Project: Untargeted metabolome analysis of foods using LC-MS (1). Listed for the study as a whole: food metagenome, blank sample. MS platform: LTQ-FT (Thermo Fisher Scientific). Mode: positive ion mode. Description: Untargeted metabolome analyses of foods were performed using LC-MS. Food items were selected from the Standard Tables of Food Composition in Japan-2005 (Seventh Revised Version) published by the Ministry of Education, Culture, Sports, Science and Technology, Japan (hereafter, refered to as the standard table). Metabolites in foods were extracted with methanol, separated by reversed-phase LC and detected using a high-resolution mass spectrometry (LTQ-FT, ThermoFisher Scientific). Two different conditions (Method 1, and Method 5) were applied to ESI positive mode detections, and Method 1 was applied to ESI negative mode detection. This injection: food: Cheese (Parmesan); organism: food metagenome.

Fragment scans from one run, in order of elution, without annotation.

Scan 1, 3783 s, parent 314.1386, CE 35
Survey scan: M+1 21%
166.014:13; 268.079:100; 296.013:49

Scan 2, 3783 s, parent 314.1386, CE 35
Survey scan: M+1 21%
120.018:4; 166.008:20; 167.070:6; 268.079:83; 269.078:100; 296.031:53; 297.101:58

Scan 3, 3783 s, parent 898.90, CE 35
768.717:16; 810.558:100; 811.607:44; 825.016:26; 831.230:21; 835.310:49; 848.628:21; 859.885:31; 864.210:19; 864.973:28; 867.041:26; 869.318:19; 869.946:17; 872.072:16; 875.275:24; 876.390:17; 878.542:40; 879.148:25; 881.259:73; 883.081:36; 883.705:24; 884.850:30

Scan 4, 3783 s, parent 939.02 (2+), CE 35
583.483:61; 725.660:22; 799.544:15; 839.917:26; 864.607:15; 880.471:18; 889.520:100; 908.578:46; 922.153:26; 969.736:38; 1007.524:14; 1062.270:63; 1080.977:17; 1152.845:51; 1195.539:21; 1205.234:19; 1253.644:24; 1275.408:18; 1294.858:66; 1381.868:15; 1482.820:34; 1874.163:15

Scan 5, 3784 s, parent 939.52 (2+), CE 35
496.400:13; 583.437:39; 682.353:12; 725.457:23; 742.163:27; 840.083:30; 875.158:12; 880.443:34; 889.415:100; 890.099:13; 908.606:47; 916.379:12; 921.530:24; 969.677:26; 1039.491:19; 1152.619:52; 1195.704:14; 1294.671:52; 1381.635:31; 1382.671:12; 1422.707:11; 1482.861:49

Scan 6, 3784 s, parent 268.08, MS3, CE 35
120.015:100; 250.169:5

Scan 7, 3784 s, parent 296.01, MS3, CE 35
250.072:11; 268.144:100; 278.263:6

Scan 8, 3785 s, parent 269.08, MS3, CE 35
119.964:100; 121.040:90; 251.194:12

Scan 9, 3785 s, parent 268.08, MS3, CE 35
120.012:100; 250.177:4

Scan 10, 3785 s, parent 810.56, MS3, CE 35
262.994:9; 321.265:20; 359.137:14; 360.122:28; 373.993:32; 403.216:13; 450.935:9; 451.729:24; 474.431:64; 516.691:33; 633.411:26; 634.905:33; 663.139:27; 679.474:64; 680.507:14; 697.400:100; 731.027:34; 732.587:14; 751.482:18; 764.341:24; 793.423:96; 794.823:26

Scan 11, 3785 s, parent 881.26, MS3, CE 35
237.635:4; 387.171:10; 569.237:6; 639.887:7; 707.324:14; 764.929:4; 782.450:6; 791.013:6; 805.028:43; 810.643:9; 821.878:45; 848.457:25; 860.881:5; 863.144:100; 871.649:4

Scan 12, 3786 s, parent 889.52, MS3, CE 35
853.965:100
